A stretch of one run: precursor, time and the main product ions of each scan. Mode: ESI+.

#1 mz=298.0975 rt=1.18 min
strong (>30%): 136.0603
medium (5-30%): 112.0859 125.0307 128.0416 130.0832 135.0322 137.0633 145.0180 152.0562 153.0345 158.0882 170.0595 170.9326 179.0032 180.9521 182.1347 197.9810 198.9455 200.9604 211.1872 266.1119 270.8139

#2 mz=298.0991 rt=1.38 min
strong (>30%): 136.0608
medium (5-30%): 102.0557 110.0723 110.9782 113.0720 137.0658 148.1139 152.0586 158.9273 162.9694 173.9116 176.9720 180.9708 191.9649 194.9460 203.9136 221.0015 222.9406 226.0716 248.0916 253.0500 273.9603

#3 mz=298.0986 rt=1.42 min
strong (>30%): 136.0618
medium (5-30%): 101.9492 107.0862 116.0969 119.0294 128.0506 132.9520 136.9887 137.0702 140.8897 148.9312 157.0138 162.9720 167.0340 169.9297 203.9221 220.9275 224.7629 235.0399 237.9688 243.0861 270.0022

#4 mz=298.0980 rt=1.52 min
strong (>30%): 136.0604
medium (5-30%): 97.0328 112.0987 124.9840 129.1002 131.1319 135.0301 137.0565 139.0042 153.9199 167.9744 195.0603 200.9409 201.9776 210.8941 221.0466 221.9526 232.9368 247.9041 258.9091 260.9272 294.8872

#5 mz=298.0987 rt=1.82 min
strong (>30%): 136.0583 152.0562
medium (5-30%): 119.9583 135.0276 137.0633 156.0702 158.9249 160.9660 166.8926 195.0433 197.0803 205.8792 207.9719 208.9805 209.9665 213.9465 228.9142 230.9330 233.9824 234.8569 234.9789 235.0521

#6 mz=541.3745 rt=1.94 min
strong (>30%): 541.3690
medium (5-30%): 205.0033 228.1649 246.9330 282.1734 286.0242 295.2249 324.1987 330.9522 339.2354 347.1628 352.2465 374.7707 379.2498 406.0492 408.3704 409.7228 429.8188 439.2982 442.4950 445.8966 483.3073

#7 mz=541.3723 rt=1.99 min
strong (>30%): 541.3716
medium (5-30%): 101.0671 185.1554 263.1338 275.9242 280.1680 339.2481 340.2421 344.9977 351.2357 354.3345 366.8541 368.1475 377.8329 381.9639 387.4638 395.8488 410.3120 439.8166 442.4917 473.2156 482.2879

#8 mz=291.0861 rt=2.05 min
strong (>30%): 135.0316 136.0601 152.0573
medium (5-30%): 101.9472 105.0305 129.1022 137.0586 155.2012 159.0779 160.9863 163.1143 187.0012 190.0452 212.9434 216.0855 227.1052 231.0873 245.8898 246.1177 252.9393 260.9268 289.1598

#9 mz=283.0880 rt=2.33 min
strong (>30%): 136.0599
medium (5-30%): 112.0522 129.1430 130.0560 130.0810 137.0657 155.1170 164.9138 166.9544 170.9275 185.9767 191.8961 194.9990 205.9108 226.9074 229.0378 241.9427 242.0077 244.9173 254.9057 255.1281 265.0320

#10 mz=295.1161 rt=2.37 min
strong (>30%): 136.0599
medium (5-30%): 95.0860 100.0651 112.0458 116.9347 134.9235 134.9397 138.9382 145.0707 169.0177 170.9299 206.0362 211.0888 219.9318 242.9185 249.9288 250.9334 278.1762 284.8846
weak (<5%): 109.0952

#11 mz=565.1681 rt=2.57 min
strong (>30%): 136.0620 216.0891 332.0782
medium (5-30%): 137.0675 138.1749 185.9635 211.1067 241.1050 333.0633 333.0775 333.1219 370.0213 407.8329 416.8405 417.8895 433.1314 443.8622 462.2411 471.4731 475.9431 533.3546 553.9329

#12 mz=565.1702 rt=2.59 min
strong (>30%): 136.0613
medium (5-30%): 137.0642 158.9678 161.0623 191.0619 216.0878 218.0885 263.0790 281.1387 310.1824 332.0737 333.0743 341.0944 363.4355 426.8296 434.4284 436.8875 446.0237 456.0106 466.1425 496.4475 539.7757

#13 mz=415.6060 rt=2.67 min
strong (>30%): 112.0496 136.0622 199.1788
medium (5-30%): 104.0540 122.0734 155.0552 181.0853 192.0745 216.0876 223.1105 224.1432 232.0871 241.1295 302.1506 324.9704 326.6804 327.6739 329.0190 357.1197 358.8820 412.1057 413.7742

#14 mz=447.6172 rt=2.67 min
strong (>30%): 136.0613 152.0555
medium (5-30%): 128.0756 129.1115 161.0683 161.0926 167.1166 173.0888 216.0884 231.1300 232.0810 298.2012 320.3910 332.0751 333.0817 356.1050 359.1346 375.1339 386.2466 396.0430 424.2147 441.1157

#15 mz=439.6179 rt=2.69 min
strong (>30%): 136.0615
medium (5-30%): 137.0609 143.1181 152.0584 216.0888 217.0862 332.0757 333.0782
weak (<5%): 129.1042 133.0579 157.1065 184.0730 223.0363 223.1284 263.0534 298.0570 300.1910 329.1996 344.0709 409.0274 411.2643 423.0066

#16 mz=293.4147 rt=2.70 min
strong (>30%): 136.0613
medium (5-30%): 99.0625 110.0741 112.0882 114.0712 123.0406 127.0552 133.0625 137.0625 144.0636 152.0575 154.9463 167.1450 172.0719 179.0062 184.0713 189.1249 201.0031 202.1191 248.0045 268.2040 291.1367

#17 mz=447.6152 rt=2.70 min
strong (>30%): 129.1014 136.0618 152.0546 216.0847 332.0747
medium (5-30%): 110.0726 119.0362 130.0777 138.0673 159.0808 161.0573 215.0574 217.0909 222.0189 226.1589 263.0992 286.7795 295.1164 333.1727 348.6933 394.6780 442.9360

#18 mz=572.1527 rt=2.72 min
strong (>30%): 152.0554
medium (5-30%): 117.9615 129.1019 136.0622 161.0344 185.0849 192.0727 200.9972 216.0916 222.9795 296.1255 313.1193 323.0586 324.0596 333.9392 346.0890 459.0583 462.1678 473.3671 520.4944 520.9717 552.0789

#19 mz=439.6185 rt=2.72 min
strong (>30%): 136.0609 152.0571 184.0735 216.0853
medium (5-30%): 132.1022 175.0422 190.1304 201.0142 232.0873 243.1485 252.1078 280.1684 288.0984 305.1069 317.1219 328.9935 361.6846 364.1869 368.6974 377.8173 379.0268 389.2246

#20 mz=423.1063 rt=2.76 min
strong (>30%): 112.0508 120.0806 136.0607
medium (5-30%): 95.0241 113.0552 119.0274 129.1001 141.1073 154.0655 161.0612 182.0892 184.0738 186.1213 187.1076 199.1065 216.0876 263.0854 269.1563 304.1441 325.9648 332.0695 411.2477

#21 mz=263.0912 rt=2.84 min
strong (>30%): 120.0794
medium (5-30%): 91.0526 101.9514 103.0506 105.0409 107.0493 112.0818 114.0583 123.0802 124.0071 129.1001 136.0425 142.0327 144.0802 169.0364 179.0672 189.0125 195.0825 198.0877 214.0748 244.0773 253.1517

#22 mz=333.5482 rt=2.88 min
strong (>30%): 129.1017 143.1187 226.1536
medium (5-30%): 102.0559 110.0683 130.0844 134.0836 169.1474 185.1644 195.1499 198.0457 199.1798 211.1452 213.1551 219.1420 230.1435 231.1468 240.1794 249.1075 256.9402 280.1747 302.6864

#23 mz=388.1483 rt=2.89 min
strong (>30%): 110.0720 129.1026 136.0741 202.0668 388.1452
medium (5-30%): 101.1072 105.1041 120.0813 127.0282 134.0421 141.1003 144.0647 168.0982 203.0623 211.1325 226.1189 276.1325 287.1772 288.1459 298.0087 306.1393 314.0146

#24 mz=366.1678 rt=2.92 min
strong (>30%): 136.0749
medium (5-30%): 110.0683 110.0955 120.0809 126.0365 129.1084 172.1162 195.0770 197.0220 203.0850 208.1129 209.0820 210.1101 215.0077 218.1238 224.1402 245.1543 248.0043 272.1916 275.1843 319.1312 340.0920

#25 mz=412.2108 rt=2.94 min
strong (>30%): 184.0726
medium (5-30%): 95.0871 102.0520 110.0694 124.9973 129.1034 136.0743 152.0492 154.0804 154.0977 164.1023 168.0751 186.0801 211.0979 211.1331 227.1192 229.1417 258.1476 276.0665 289.0961 337.1329 377.2183

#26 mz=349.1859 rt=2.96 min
strong (>30%): 349.1812
medium (5-30%): 101.9474 110.0245 112.0482 129.1010 130.0684 150.0728 163.0714 165.0393 189.0728 209.0471 217.1316 222.1454 229.9395 240.1386 244.1738 246.1306 254.9187 262.1535 292.0338 292.0814 319.0993

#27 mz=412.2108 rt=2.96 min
strong (>30%): 184.0735
medium (5-30%): 104.1079 107.0833 110.0718 124.9987 127.0529 129.1038 130.9087 132.0817 137.0775 139.0910 182.0875 186.1317 211.1358 221.0891 229.1500 255.1443 283.0742 295.1060 341.2359 359.2403 412.2120

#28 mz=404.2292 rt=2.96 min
strong (>30%): 104.1056 132.1024
medium (5-30%): 105.1123 110.0685 112.0861 118.0647 129.1026 130.0659 136.0628 142.0682 158.0908 160.0754 175.1234 178.1088 188.0835 193.1261 197.1115 202.1559 235.0879 275.1462 284.0158 345.0904

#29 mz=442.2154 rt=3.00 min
strong (>30%): 110.0700 129.1027 156.0764 226.1495
medium (5-30%): 98.0606 100.0751 111.0747 116.0735 129.0276 146.0655 157.0778 162.0942 245.0947 312.1689 325.9465 333.1756 340.0031 368.0859 369.6683 416.1938 417.1688 420.2066

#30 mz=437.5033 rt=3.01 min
strong (>30%): 116.0693 120.0800 129.1007 230.1484 353.1924
medium (5-30%): 111.0475 127.0348 136.0586 194.0801 202.0715 224.0773 301.0690 320.1839 325.1708 346.1701 354.6713 375.1641 379.7193 380.2129 410.1462 420.2199 434.2868

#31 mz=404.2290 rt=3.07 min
strong (>30%): 104.1071 115.0509 120.0811 129.0997 132.1012 404.2278
medium (5-30%): 126.0901 127.0852 130.0675 173.1306 183.1199 188.0697 197.1085 206.1337 211.0659 215.1360 243.1392 268.7450 296.1357 376.9513 380.1535 402.2013

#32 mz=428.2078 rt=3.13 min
strong (>30%): 184.0736
medium (5-30%): 104.0539 116.0724 143.1190 144.1016 159.1106 167.0598 183.1496 194.0192 201.1325 209.0899 243.1483 281.0917 283.1206 292.8604 295.1774 312.1179 312.9114 348.0946 372.8088 404.1950 426.2167

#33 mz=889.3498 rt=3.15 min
strong (>30%): 889.3495
medium (5-30%): 181.0831 205.0860 232.0895 252.1010 336.1642 440.1787 465.1802 466.1671 522.1983 590.6468 593.7996 627.3239 643.0577 664.3513 689.3317 709.2664 742.2960 785.1906 844.3270 872.3095 873.2941

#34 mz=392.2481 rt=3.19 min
strong (>30%): 392.2460
medium (5-30%): 116.0712 129.0647 144.1024 172.0966 243.1337 248.1462 272.1732 298.1894 320.7174 326.1410 327.6955 335.2139 343.7206 384.2662
weak (<5%): 115.0851 262.0310 271.1830 306.6966 334.3978 334.7109 369.2114

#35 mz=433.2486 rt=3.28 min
strong (>30%): 129.1016 169.1322 170.1402 197.1287 217.1319 245.1324 286.1761 287.1941
medium (5-30%): 98.0627 127.0327 130.1016 158.0557 159.1113 169.0491 189.1270 202.1219 209.1096 249.1213 254.1395 292.1392 341.2341 352.1054

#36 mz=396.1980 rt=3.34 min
strong (>30%): 127.0308 128.0354 185.0369
medium (5-30%): 97.0759 104.1027 116.0714 124.0846 138.0250 141.0487 158.0732 180.1063 197.1309 200.0447 205.1462 206.9345 225.0109 264.1419 282.1205 296.1083 306.0810 351.1758 396.1960

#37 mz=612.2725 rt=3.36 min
strong (>30%): 205.0813 249.1607 277.1540 295.1075 336.1191
medium (5-30%): 120.0805 136.0746 245.0825 250.1519 278.1541 297.1972 309.1982 310.2313 342.6765 403.1717 413.2721 420.1866 461.2569 499.1783 547.2219 607.0305 612.2720

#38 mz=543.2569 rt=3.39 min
strong (>30%): 143.1262 300.2043 382.2165 445.1369 455.5173 507.5073 543.2526
medium (5-30%): 138.0858 168.0851 175.0710 243.1401 258.1600 276.0264 337.1324 364.1335 370.6831 404.4832 405.1799 433.6982 449.3835 490.2541 498.4844

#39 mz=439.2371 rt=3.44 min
strong (>30%): 213.1581
medium (5-30%): 98.0606 106.0487 109.0640 110.0974 116.0698 126.0877 129.1007 143.1142 144.0654 157.1037 171.0783 187.1073 289.7053 308.9494 312.7177 363.1352 383.1740 402.1689 413.7370 425.4979 437.2155

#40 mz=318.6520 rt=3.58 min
strong (>30%): 120.0806 202.0861
medium (5-30%): 139.0359 141.0978 148.0777 156.0745 160.0748 166.0377 178.0221 188.0708 188.2253 196.0704 204.1156 215.9511 219.1100 219.1359 220.1239 225.0437 261.1103 261.1424 272.0501 296.8279

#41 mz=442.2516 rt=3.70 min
strong (>30%): 184.0727 259.1906
medium (5-30%): 101.0711 104.1060 131.0816 148.0777 165.1346 173.0729 173.0965 176.1205 178.1063 183.1381 185.0782 185.1661 233.0763 241.0365 241.1880 258.1581 314.0249 353.1926 397.1919 440.2029

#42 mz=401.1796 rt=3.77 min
strong (>30%): 77.8859 110.1058 174.0561 183.1406 184.0737 187.0231 217.0814 237.1102 251.0881 272.1125 309.1105 325.1854 326.0688 328.6613 337.0045 361.1169 364.6689 375.6733 381.0968 392.1668 392.6912 399.2170

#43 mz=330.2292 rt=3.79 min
strong (>30%): 109.1017 127.1111
medium (5-30%): 110.1070 111.9721 123.0867 135.0484 144.0586 157.0638 159.0918 176.9800 192.0725 196.9296 196.9631 198.0622 199.0690 202.0843 215.1095 219.1151 229.1233 241.1199 259.1233 265.9171

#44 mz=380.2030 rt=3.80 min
strong (>30%): 277.1720 278.1755 380.2010
medium (5-30%): 120.0826 121.0747 127.0328 139.0321 141.0465 153.0471 156.0597 157.0617 182.0944 185.0421 235.0278 242.1469 243.9091 284.1764 293.1628 306.1754 318.9068 336.1729 336.2073

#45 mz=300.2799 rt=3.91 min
strong (>30%): 140.1441
medium (5-30%): 97.0288 103.0737 123.0405 152.0785 156.0455 163.0687 175.0790 179.9620 190.0261 194.9074 208.1730 213.0423 227.1944 236.0206 239.1371 260.0566 260.1112 263.2016 263.7309 264.2260 283.1409

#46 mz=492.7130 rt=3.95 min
strong (>30%): 163.0865 492.7103
medium (5-30%): 104.1067 120.0764 177.0887 188.1188 257.2018 258.1602 273.1411 285.0226 286.1123 314.2472 361.2312 365.3690 378.1307 396.6568 400.9729 411.1790 430.2984 444.2264 472.1900 487.9305

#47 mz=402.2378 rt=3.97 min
strong (>30%): 121.1054 127.0325 146.1225 152.1004 184.0679 185.0360 195.0600 219.0561 225.0852 228.1380 233.0518 236.0784 240.1041 244.1484 244.9108 255.1152 277.0654 298.1765 323.9338 324.7868 325.1903 341.0753

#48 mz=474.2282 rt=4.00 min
strong (>30%): 184.0731
medium (5-30%): 116.0090 120.0847 128.0415 134.0626 137.0912 139.1071 169.1367 186.9031 192.0090 247.0426 273.1012 312.9956 315.2106 359.0621 371.1158 379.1757 389.8485 390.9574 417.0587 454.2474 462.2183

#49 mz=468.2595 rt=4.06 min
strong (>30%): 104.1061 132.1011 468.2572
medium (5-30%): 94.0700 95.0803 105.1120 139.0346 147.0817 148.1141 153.1307 155.0105 178.1071 198.9905 249.1463 263.1024 283.1889 288.0477 319.1203 369.1446 404.1672 421.1620 436.4755

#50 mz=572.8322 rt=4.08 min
strong (>30%): 256.1393 400.2679 448.2805 448.7768 513.3478 572.8301
medium (5-30%): 136.0751 202.0722 222.1134 250.1101 275.1579 284.1442 289.0690 300.9120 311.3718 327.2382 370.7182 442.4836 449.7890 455.4160 457.2538 496.2881

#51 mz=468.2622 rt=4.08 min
strong (>30%): 104.1068 132.1009 468.2612
medium (5-30%): 95.0940 105.1123 107.0523 107.0843 129.0731 147.0794 173.1281 178.1081 201.0397 220.1035 226.1559 234.1290 241.1543 283.1826 307.0605 320.9827 325.1499 339.3875 409.1802

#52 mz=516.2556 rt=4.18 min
strong (>30%): 516.2531
medium (5-30%): 123.0802 143.0667 162.0259 168.0182 186.0582 202.0621 203.0733 222.1304 249.1117 253.1390 263.1241 287.1197 297.1846 305.1104 373.4049 402.8521 442.2217 471.2229 473.2652 499.2331 502.2106

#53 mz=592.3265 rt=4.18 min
strong (>30%): 104.1108 184.0721 584.3531
medium (5-30%): 107.9654 120.0827 184.1142 211.1006 212.1051 219.0240 277.0838 306.1924 319.1523 325.0168 332.6566 363.1508 404.0393 438.0902 453.7354 487.1274 558.3156 590.2876 592.3244

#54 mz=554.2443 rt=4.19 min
strong (>30%): 277.1797 351.2163
medium (5-30%): 111.0407 137.0586 138.0608 161.1001 231.1745 249.1851 251.0851 278.1815 302.9451 369.2309 370.2440
weak (<5%): 128.0372 137.1285 160.9991 181.1317 211.0890 260.0662 396.2130 429.5267 459.6683

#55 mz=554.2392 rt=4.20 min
strong (>30%): 249.1824 277.1808 351.2174
medium (5-30%): 137.0584 165.0900 201.1353 203.1771 231.1742 257.0738 266.2027 278.1848 295.1613 307.1609 316.1442 329.1880 352.2210 359.0660 364.2054 369.2242 387.0677 480.2542 487.1566

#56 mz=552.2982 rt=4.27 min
strong (>30%): 184.0739
medium (5-30%): 120.0848 133.0622 133.1035 147.0888 175.1158 181.0896 185.0755 229.0348 241.0365 254.1404 277.1820 278.1942 301.0117 335.1183 351.2189 380.8559 380.9996 399.2450 430.0546 519.2736 536.2623

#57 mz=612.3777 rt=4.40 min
strong (>30%): 612.3763
medium (5-30%): 104.1062 105.1073 120.0761 132.0996 178.1055 184.0749 251.1227 267.1453 273.1442 311.0729 341.2263 368.0898 416.2263 441.4161 456.2354 456.2694 473.9471 501.7644 526.2945 594.3614 610.3645

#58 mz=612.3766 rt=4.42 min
strong (>30%): 612.3739
medium (5-30%): 104.1063 129.0956 132.1012 173.0948 184.0717 273.1510 342.1315 354.3719 357.6989 373.7050 380.0682 390.9738 405.9978 416.2335 421.1989 429.2299 433.3008 442.2222 516.0952 596.3837 610.3561

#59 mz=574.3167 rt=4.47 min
strong (>30%): 184.0724
medium (5-30%): 129.0979 185.0779 187.0613 197.0723 202.0454 203.0452 216.0712 254.1597 294.2109 318.1791 333.1107 344.0927 357.0895 367.9299 369.1678 376.2177 403.1319 428.4717 444.9484 539.2856 554.2041

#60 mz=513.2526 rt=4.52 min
strong (>30%): 120.0792 202.0866 267.1480
medium (5-30%): 97.0327 115.0551 121.0828 132.0814 159.0892 160.0722 176.1180 184.0683 203.0882 219.1120 268.1508 284.9756 366.1814 399.1736
weak (<5%): 203.1177 274.9101 296.1391 341.1382 391.1665

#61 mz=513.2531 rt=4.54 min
strong (>30%): 120.0798 202.0851 219.1124 267.1513
medium (5-30%): 121.0845 132.0765 153.0865 156.0755 159.0936 160.0750 199.0329 203.0874 220.1109 254.1123 268.1549 329.1527 366.1793 367.1855 373.1401 431.2199 434.1550
weak (<5%): 451.9487

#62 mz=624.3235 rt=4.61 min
strong (>30%): 133.1037 173.0221 184.0749 403.2753
medium (5-30%): 100.9992 105.0715 129.0977 167.1063 173.1255 241.1424 293.1435 315.1689 329.2501 366.1647 388.2047 414.3897 434.9347 449.1774 475.5218 476.8594 479.4443 606.3401

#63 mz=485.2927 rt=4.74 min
strong (>30%): 123.0405 133.0967 159.1132 161.0571 184.0629 195.1075 203.0735 277.1519 295.1430 311.2451 325.1622 357.1533 373.1550 379.1298 387.2130 412.2839 412.7180 413.2860 430.2933 449.3205 463.2036 470.2957

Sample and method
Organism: Acropora yongei
Instrument: maXis
Sample: material: coral tissue extract; method: C18 UPLC, positive ESI, maXis Q-TOF; extract: 70% methanol
Project: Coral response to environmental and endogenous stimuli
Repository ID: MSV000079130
